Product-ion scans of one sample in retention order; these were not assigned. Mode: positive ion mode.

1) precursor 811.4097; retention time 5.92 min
138.908 76
278.200 68
285.252 82
342.216 86
381.180 78
401.204 82
414.192 84
466.883 78
524.230 74
536.238 82
552.270 76
588.365 70
596.897 76
632.852 72
680.448 78
697.337 76
774.270 80
775.323 100

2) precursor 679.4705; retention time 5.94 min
97.038 19
148.132 19
163.149 27
177.163 17
203.187 18
210.818 18
227.123 18
243.209 51
260.206 18
261.217 100
262.222 26
353.270 45
440.212 21
491.148 19
500.588 19
530.767 18
676.923 19
679.462 88

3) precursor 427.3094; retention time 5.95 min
133.066 41
175.138 48
199.094 41
220.078 45
225.144 100
230.078 37
241.105 38
275.032 38
281.009 39
284.191 42
320.124 41
323.090 47
353.125 37
359.025 39
368.209 37
380.384 50
424.202 39
424.273 48

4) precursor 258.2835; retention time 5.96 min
107.084 49
115.997 68
116.929 49
117.069 44
119.087 100
120.938 46
133.091 47
134.951 50
143.086 60
156.973 44
158.934 57
160.117 49
183.099 44
186.130 50
198.938 58
200.101 50
206.929 46
236.939 57

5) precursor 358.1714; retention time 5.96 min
107.089 27
139.033 23
156.035 44
159.005 23
182.047 23
201.054 29
217.039 33
225.088 31
228.058 49
245.143 25
265.116 25
276.129 100
277.136 42
278.111 23
293.057 43
315.141 24
333.167 35
348.165 31

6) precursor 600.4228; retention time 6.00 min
104.111 39
132.105 21
156.037 23
194.116 20
219.058 22
246.156 23
300.203 21
319.242 20
357.180 24
375.247 22
438.198 19
479.303 19
499.027 21
508.820 24
521.250 25
557.296 24
582.403 100
583.405 25

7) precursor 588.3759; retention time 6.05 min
104.106 26
125.000 24
140.990 12
143.001 11
184.074 100
186.077 14
234.028 15
258.111 12
289.153 18
313.151 20
320.258 12
331.277 14
346.199 14
391.280 13
401.168 13
405.304 14
526.370 14
588.367 38

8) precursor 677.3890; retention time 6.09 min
133.106 21
135.119 23
149.097 20
151.144 20
161.137 23
163.062 35
181.125 25
191.147 22
233.227 30
243.211 77
261.220 66
335.267 25
354.266 25
437.194 100
438.195 24
501.172 22
545.152 21
675.356 32

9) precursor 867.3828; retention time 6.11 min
290.154 9
370.176 6
390.293 6
437.193 8
451.234 8
452.105 8
453.170 100
454.170 26
455.168 24
457.185 6
591.228 6
675.749 7
676.303 5
699.368 10
700.032 6
737.481 9
766.102 7
838.866 6

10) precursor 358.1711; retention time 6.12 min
110.013 37
119.022 35
149.013 44
156.037 100
176.035 36
191.032 45
219.054 49
227.048 37
228.057 47
233.134 44
237.066 74
241.811 38
261.023 43
277.135 94
278.138 38
293.054 92
312.078 38
317.167 45

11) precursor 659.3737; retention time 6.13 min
111.084 19
139.112 22
163.061 19
177.167 19
209.152 19
237.163 19
239.230 19
240.133 19
265.210 24
334.251 20
335.263 25
337.075 20
391.213 19
437.197 100
438.203 21
509.791 22
619.347 20
623.405 21

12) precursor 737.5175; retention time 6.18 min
230.253 83
247.060 68
257.108 100
335.875 67
339.052 71
351.198 71
358.170 76
417.183 78
435.207 73
437.192 89
437.236 83
476.553 63
504.349 63
513.288 65
516.078 70
591.866 65
691.772 63
711.340 79

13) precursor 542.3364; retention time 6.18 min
104.108 29
119.087 22
135.118 21
163.152 18
175.114 21
184.074 100
196.076 21
239.107 18
253.128 20
276.119 20
282.098 19
332.067 25
356.687 23
395.477 20
395.979 21
422.230 21
451.461 20
542.329 29

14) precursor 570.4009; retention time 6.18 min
118.991 50
176.151 47
184.070 50
242.185 45
259.174 48
266.151 47
292.035 46
310.319 47
395.250 50
441.018 61
460.190 52
472.525 56
506.103 51
525.352 63
567.309 47
567.376 85
567.884 100
568.393 45

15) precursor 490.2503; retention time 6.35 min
211.058 41
235.205 54
237.221 34
238.049 36
239.236 39
261.027 34
301.162 36
317.154 39
321.247 38
331.922 36
340.685 60
340.829 34
360.679 35
411.806 39
431.284 36
487.284 55
488.305 44
488.358 100

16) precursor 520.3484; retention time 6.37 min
64.027 10
104.108 32
124.999 15
152.906 10
184.074 100
199.052 9
207.021 11
236.139 9
242.232 12
245.224 15
277.186 11
292.056 10
308.236 10
333.112 10
394.835 9
403.220 10
502.333 11
518.365 16

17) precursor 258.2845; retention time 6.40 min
99.044 41
104.929 34
108.987 40
121.043 50
123.011 33
134.035 37
143.070 31
170.013 34
170.104 39
171.105 100
198.915 36
203.062 37
216.922 37
234.927 33
235.074 43
235.929 38
240.142 39
256.212 37

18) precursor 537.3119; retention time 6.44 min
104.107 37
121.100 39
197.041 41
223.092 44
237.144 38
241.103 38
249.148 47
259.286 39
263.130 46
277.136 47
289.148 39
317.142 57
335.152 100
350.076 46
433.473 38
479.272 46
498.507 38
525.261 41

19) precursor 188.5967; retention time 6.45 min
100.959 35
105.000 48
118.983 36
119.100 36
121.052 36
129.063 37
130.058 44
139.058 33
142.076 35
147.075 64
156.078 100
158.080 33
159.070 34
165.036 49
165.083 79
165.994 41
169.010 35
171.118 33

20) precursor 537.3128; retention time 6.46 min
104.109 37
193.119 42
194.924 38
239.088 39
241.121 44
242.279 80
249.151 41
273.187 39
285.225 40
288.107 45
311.979 38
325.018 38
335.153 86
353.170 38
371.217 42
433.478 42
463.059 44
535.290 100

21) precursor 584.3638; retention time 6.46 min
155.069 20
233.095 20
275.128 19
289.148 18
317.168 22
325.168 22
413.277 21
455.871 22
481.251 18
510.779 23
514.285 20
523.998 18
525.279 100
526.289 66
527.288 22
531.258 20
544.348 18
582.374 19

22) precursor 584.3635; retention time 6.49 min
167.021 13
271.204 12
289.142 22
303.206 16
314.191 14
321.178 15
322.168 13
389.259 14
405.285 12
479.804 12
496.966 12
510.276 12
514.263 12
523.343 14
525.283 100
526.290 48
527.285 21
582.374 18

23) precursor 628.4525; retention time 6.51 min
104.110 16
132.100 16
293.225 13
333.189 12
359.293 10
365.141 10
369.020 9
437.748 9
467.202 9
472.750 10
482.926 9
523.212 15
562.373 11
585.535 10
592.864 9
610.430 100
611.436 30
612.431 12

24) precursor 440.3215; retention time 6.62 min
109.098 16
142.033 17
147.022 15
155.012 25
173.042 16
180.042 24
202.120 15
219.073 16
230.126 15
248.128 18
266.284 100
267.288 17
284.291 24
292.076 16
313.268 15
367.191 16
377.069 17
420.293 15

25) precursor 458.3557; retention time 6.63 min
146.092 11
158.116 11
172.133 12
174.077 30
176.989 29
193.089 17
229.200 12
230.140 60
231.146 12
234.100 16
286.203 100
287.203 33
290.120 12
313.201 12
342.264 65
346.224 28
391.469 12
419.253 27

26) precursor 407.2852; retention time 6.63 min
95.085 33
99.991 31
123.064 32
129.073 68
143.976 41
153.127 35
166.081 37
179.114 37
213.099 35
283.269 40
297.160 36
302.196 37
303.215 35
317.224 89
317.264 32
389.264 100
390.258 60
405.285 38

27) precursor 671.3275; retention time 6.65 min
95.089 57
135.058 46
165.085 43
215.070 44
283.017 96
285.024 44
307.150 46
314.364 45
346.177 44
349.168 43
349.276 45
389.303 68
390.300 48
405.890 48
418.248 47
431.313 45
492.257 100
657.353 48

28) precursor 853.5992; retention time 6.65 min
193.116 80
225.120 98
364.199 72
367.290 72
373.110 80
400.180 91
405.196 85
407.319 100
447.281 93
490.377 85
503.358 83
518.323 89
626.479 76
674.864 91
677.933 76
695.656 70
724.030 83
808.014 72

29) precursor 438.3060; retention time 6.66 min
89.057 6
98.982 11
109.108 7
114.054 6
124.013 9
136.017 7
142.024 7
208.128 6
226.152 6
266.283 100
267.288 33
268.289 6
284.291 25
285.299 12
321.136 6
339.122 6
364.257 10
380.202 6

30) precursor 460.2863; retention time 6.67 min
174.074 38
174.138 20
176.993 35
193.985 19
230.140 100
231.141 31
235.147 22
286.198 89
287.207 27
312.144 22
339.282 25
342.265 37
343.273 40
417.237 93
418.247 22
419.251 97
420.257 25
460.283 21

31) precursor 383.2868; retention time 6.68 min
111.077 38
125.061 38
133.063 34
133.102 31
135.118 69
137.060 54
137.136 69
149.136 45
179.146 53
181.119 100
189.126 31
190.162 31
195.135 49
207.001 31
214.163 34
251.127 34
309.194 31
327.185 31

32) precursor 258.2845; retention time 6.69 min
99.040 62
109.101 38
118.923 100
136.932 85
151.073 44
154.941 84
158.098 41
162.031 38
162.952 41
167.993 52
175.003 37
184.110 37
185.117 41
216.934 45
227.954 48
239.153 41
255.127 41
256.298 40

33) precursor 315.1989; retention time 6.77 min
105.035 35
105.067 70
112.990 42
118.926 48
120.082 37
133.088 30
134.947 34
150.020 32
180.958 37
184.075 100
199.072 41
211.134 32
216.981 31
221.155 35
246.063 40
261.100 32
271.178 38
297.026 35

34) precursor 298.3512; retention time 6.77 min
94.023 26
95.086 25
104.108 83
112.990 23
130.126 27
135.950 27
140.961 26
143.087 28
146.095 26
148.047 34
158.194 100
162.944 26
166.056 23
167.042 23
186.220 82
222.997 24
241.007 34
296.066 23

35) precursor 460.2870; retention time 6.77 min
120.968 28
174.078 18
176.992 59
227.063 17
230.142 90
231.142 21
254.117 18
265.149 21
276.934 18
286.201 88
287.205 41
316.170 19
342.263 100
343.265 56
417.237 39
418.243 22
419.253 36
429.819 19

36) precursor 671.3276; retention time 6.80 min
104.108 27
176.992 18
242.284 20
265.012 17
283.022 100
284.020 24
328.201 20
333.272 17
343.199 19
389.309 19
390.310 24
411.276 25
446.015 25
482.371 18
491.249 21
504.350 31
615.390 17
669.411 26

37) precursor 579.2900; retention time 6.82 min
104.106 26
121.109 19
125.132 18
133.099 18
164.048 18
195.007 20
212.982 26
249.001 19
261.985 18
293.169 18
295.128 20
295.162 19
341.051 23
353.267 100
354.270 37
405.308 18
446.295 28
577.395 25

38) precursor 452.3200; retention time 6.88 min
117.093 10
125.130 16
155.012 10
155.072 10
184.078 10
202.122 10
204.074 10
218.052 11
223.130 11
236.155 10
238.142 10
259.783 12
276.113 10
280.300 100
281.180 11
299.313 22
352.404 10
449.315 17

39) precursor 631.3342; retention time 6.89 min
105.071 48
149.139 53
155.009 100
165.096 60
189.173 47
199.148 60
203.179 59
229.200 44
291.228 58
297.256 83
315.260 56
317.068 73
332.256 48
345.052 43
385.188 46
389.305 74
466.656 52
548.211 43

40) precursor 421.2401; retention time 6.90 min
75.945 17
126.034 24
141.088 28
146.983 100
161.037 19
164.138 20
168.026 24
199.097 20
203.046 29
221.056 50
258.153 19
294.138 23
321.143 80
335.183 25
363.209 18
389.269 54
406.303 18
419.275 88

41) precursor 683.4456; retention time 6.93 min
181.045 53
220.226 53
293.168 100
348.960 71
356.214 58
365.136 96
366.137 53
393.247 54
394.353 71
411.156 58
470.913 54
496.040 74
510.758 61
575.175 55
629.358 59
679.469 55
680.462 61
681.385 58

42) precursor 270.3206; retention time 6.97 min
99.045 100
101.057 31
135.002 29
147.106 28
162.944 33
168.088 39
171.097 34
182.973 37
183.032 45
189.124 34
196.112 29
205.056 43
206.898 38
208.050 29
240.090 36
240.982 34
245.105 43
255.206 29

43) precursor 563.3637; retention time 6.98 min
181.049 14
184.059 6
270.313 17
271.132 9
271.319 6
272.132 9
274.129 6
276.083 6
286.272 6
291.231 13
293.174 100
294.174 30
295.178 13
305.214 8
408.151 6
520.006 6
561.345 8
563.371 14

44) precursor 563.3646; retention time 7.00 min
100.051 8
141.089 10
182.131 8
243.128 9
270.314 27
271.128 14
287.725 9
293.171 100
294.176 44
295.175 17
315.195 11
320.303 8
329.233 8
421.031 9
493.905 8
500.909 9
501.318 11
561.404 10

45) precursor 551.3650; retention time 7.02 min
98.013 21
104.108 69
170.058 20
184.075 100
185.078 19
188.156 19
270.315 47
279.158 26
286.292 19
293.171 64
304.200 20
343.350 20
357.959 19
467.318 19
475.281 21
488.392 20
518.342 21
548.365 31

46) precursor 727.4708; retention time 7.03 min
111.079 65
177.114 69
270.315 100
286.043 66
333.200 72
367.206 71
376.177 66
419.183 66
425.374 71
440.280 72
441.320 65
455.204 66
461.331 72
503.238 88
519.584 66
553.685 82
569.314 82
572.528 75

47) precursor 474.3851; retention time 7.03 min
121.104 24
144.098 36
149.086 20
200.138 19
217.976 19
236.146 100
237.158 27
295.142 27
300.222 18
300.232 21
313.261 18
342.993 19
367.893 20
375.884 19
387.150 18
413.140 21
431.256 21
456.370 32

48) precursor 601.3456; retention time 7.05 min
98.115 24
124.086 17
155.016 26
177.135 17
184.074 27
233.189 17
261.039 17
267.262 17
271.316 18
332.232 44
341.305 100
342.308 26
355.175 18
392.234 17
487.860 20
491.167 17
533.381 19
599.263 20

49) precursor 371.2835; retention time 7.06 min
95.089 25
107.091 24
122.000 23
122.947 26
123.119 23
124.128 23
148.123 24
150.088 24
156.110 25
162.135 29
165.094 28
168.137 24
230.084 24
255.153 28
262.100 26
295.149 24
324.324 100
330.684 25

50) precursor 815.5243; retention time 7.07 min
155.106 98
291.233 91
362.981 98
366.234 100
424.405 80
463.192 87
471.712 98
488.743 96
493.312 83
497.255 78
506.247 85
515.265 87
563.756 89
578.238 89
676.789 74
701.117 93
707.211 76
729.772 85

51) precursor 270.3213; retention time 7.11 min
70.054 31
98.981 24
99.044 100
104.107 25
113.058 28
119.085 24
120.077 23
131.100 25
135.116 24
138.092 31
156.889 24
171.105 25
172.085 25
172.106 24
183.032 25
186.979 28
196.112 24
201.079 24

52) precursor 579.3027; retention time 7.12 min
53.986 9
141.075 9
245.077 8
270.314 12
284.161 10
293.179 12
301.140 100
302.141 33
303.232 9
305.180 9
309.118 9
309.208 14
311.224 10
319.151 9
391.312 16
395.279 10
577.428 12
579.305 14

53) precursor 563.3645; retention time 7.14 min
149.023 8
157.840 8
175.146 8
207.056 8
270.314 56
271.322 11
272.325 9
286.309 8
291.226 13
293.174 100
294.175 31
348.217 8
351.225 10
371.180 9
379.249 8
437.844 9
561.349 14
561.395 27

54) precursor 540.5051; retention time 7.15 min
99.082 15
116.106 16
179.103 14
191.119 14
211.113 15
230.126 16
239.046 16
270.317 100
271.129 14
271.315 36
283.166 14
289.155 14
293.176 22
321.098 14
325.201 15
340.157 15
442.994 15
455.289 14

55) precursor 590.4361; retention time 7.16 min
133.000 52
133.088 75
133.105 52
165.091 61
177.112 79
205.193 48
219.840 41
221.137 43
239.076 39
247.205 71
291.237 45
293.172 93
319.169 100
321.205 77
321.256 43
493.273 47
573.419 47
587.373 55

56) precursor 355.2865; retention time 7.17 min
93.071 40
108.088 37
125.135 40
136.117 36
152.064 33
158.123 31
161.130 31
165.963 34
167.014 50
174.020 31
175.141 32
180.146 33
180.181 34
206.186 43
212.237 39
233.067 44
292.076 40
355.282 100

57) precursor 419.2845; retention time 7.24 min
129.038 27
136.932 26
141.056 26
142.060 35
185.011 27
194.990 30
200.104 29
221.163 30
225.126 26
237.117 28
239.042 26
251.156 27
285.108 27
291.101 35
293.136 100
303.059 28
309.205 31
417.303 27

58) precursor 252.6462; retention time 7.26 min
118.921 45
119.927 15
130.049 19
136.932 100
151.156 14
154.944 33
157.073 16
162.947 16
165.014 14
174.099 17
174.946 43
178.914 15
190.910 16
193.020 14
193.966 14
198.918 16
211.064 14
221.147 14

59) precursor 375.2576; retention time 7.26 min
138.965 56
140.926 58
142.043 56
143.084 60
163.097 63
172.085 60
222.147 56
230.945 66
245.969 54
249.108 100
264.118 91
265.129 63
269.146 62
295.173 68
309.137 56
316.195 57
335.416 56
373.242 53

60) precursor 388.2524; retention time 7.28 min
99.040 5
119.096 6
148.112 5
167.027 5
176.107 17
181.048 6
182.065 5
194.119 10
212.127 7
216.102 7
276.118 24
277.125 9
328.228 8
371.254 21
372.262 11
385.292 29
386.293 37
388.247 100

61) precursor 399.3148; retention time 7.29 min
84.009 80
107.089 68
135.084 67
136.930 65
180.095 72
183.140 80
192.958 100
207.070 64
210.959 68
216.987 65
228.975 74
231.057 67
233.033 97
265.152 68
285.341 65
286.312 81
311.299 68
328.674 65

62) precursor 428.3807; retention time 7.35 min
95.085 60
115.007 56
136.936 60
137.099 87
153.026 60
182.185 59
185.122 56
199.044 67
259.164 71
274.123 55
290.043 60
295.320 68
359.199 62
369.298 63
371.252 100
390.248 83
410.444 58
425.456 65

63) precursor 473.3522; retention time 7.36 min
151.100 52
161.062 50
165.090 57
186.093 46
202.125 61
219.106 52
225.074 100
271.982 47
274.047 51
275.175 42
281.188 94
293.176 43
342.945 51
387.318 55
413.217 45
414.271 54
470.331 53
471.272 57

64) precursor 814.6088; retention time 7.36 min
163.114 10
223.136 12
253.135 10
333.122 13
335.259 10
349.275 100
350.275 31
351.286 12
357.688 11
448.267 19
449.317 18
451.231 14
463.343 11
466.328 18
488.295 12
528.286 11
535.354 11
589.835 14

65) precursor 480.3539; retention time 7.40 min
47.998 8
93.068 7
96.085 9
98.099 13
104.105 18
125.003 8
142.031 8
155.008 10
260.130 8
292.685 7
308.187 8
308.331 100
309.163 13
309.336 34
326.342 23
327.344 10
477.320 8
478.317 9

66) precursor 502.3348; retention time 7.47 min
119.089 10
176.992 36
253.102 11
255.137 10
257.064 13
280.126 10
290.924 10
302.214 17
312.032 10
378.299 10
379.319 27
389.306 10
441.280 20
442.282 10
459.282 100
460.287 27
461.297 12
499.392 14

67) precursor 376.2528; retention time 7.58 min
113.906 68
121.109 84
136.110 99
155.108 57
161.998 58
164.107 94
175.146 56
201.172 76
203.133 69
226.023 55
249.113 57
251.036 57
264.121 69
267.194 56
316.222 100
319.085 52
330.133 57
341.181 97

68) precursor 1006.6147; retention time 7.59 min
317.789 10
372.284 11
373.183 13
374.229 11
374.302 97
375.190 13
375.306 29
376.247 100
376.318 27
377.242 55
377.304 14
378.250 12
379.190 10
379.225 10
396.177 11
532.375 14
653.348 23
655.349 13

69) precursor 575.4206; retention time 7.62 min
184.078 60
189.099 59
197.136 91
199.081 65
237.120 69
290.286 61
298.162 60
302.201 100
307.184 85
325.172 67
347.167 71
376.718 85
392.312 61
407.150 61
413.257 64
481.825 69
506.430 62
519.284 70

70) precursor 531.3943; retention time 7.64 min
104.107 100
107.999 46
130.122 50
153.002 44
153.051 59
217.110 49
236.057 49
267.093 48
286.316 64
293.169 63
295.036 47
367.405 46
447.285 70
461.400 46
466.265 43
473.300 86
529.341 51
529.390 45

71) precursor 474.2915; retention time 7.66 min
137.094 65
145.103 44
151.075 45
183.064 41
185.085 41
193.128 45
197.984 54
202.124 100
220.131 44
238.142 45
244.196 45
258.038 43
263.075 43
281.184 57
331.204 47
362.155 57
414.257 50
415.298 57

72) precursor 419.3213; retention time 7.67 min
130.033 67
138.058 60
166.957 66
169.042 69
191.108 70
199.058 74
208.151 66
233.107 64
242.092 62
285.174 62
287.681 60
299.211 78
303.187 75
331.302 84
377.235 62
402.301 62
417.265 100
417.294 99

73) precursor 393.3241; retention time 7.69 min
135.078 35
137.059 29
141.096 31
149.026 31
156.079 31
164.158 31
177.121 29
197.044 28
203.110 31
262.179 81
267.159 80
268.184 37
276.192 91
277.311 32
285.166 100
303.187 32
391.193 29
391.246 29

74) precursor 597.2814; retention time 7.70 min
111.123 22
140.147 24
205.036 20
218.234 24
279.084 31
282.202 23
311.255 29
317.240 34
321.236 24
327.308 22
424.266 23
437.240 25
553.277 100
554.290 39
579.261 39
580.266 31
595.335 29
595.385 23

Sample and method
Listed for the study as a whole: Acropora, Porites
Mass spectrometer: maXis
Sample: method: maXis qTOF positive mode; material: coral or algae tissue disc; extract: 70% methanol; transect sample: A; setting: Vostok island
Study: Southern Line Islands Coral Interactions metabolome
MassIVE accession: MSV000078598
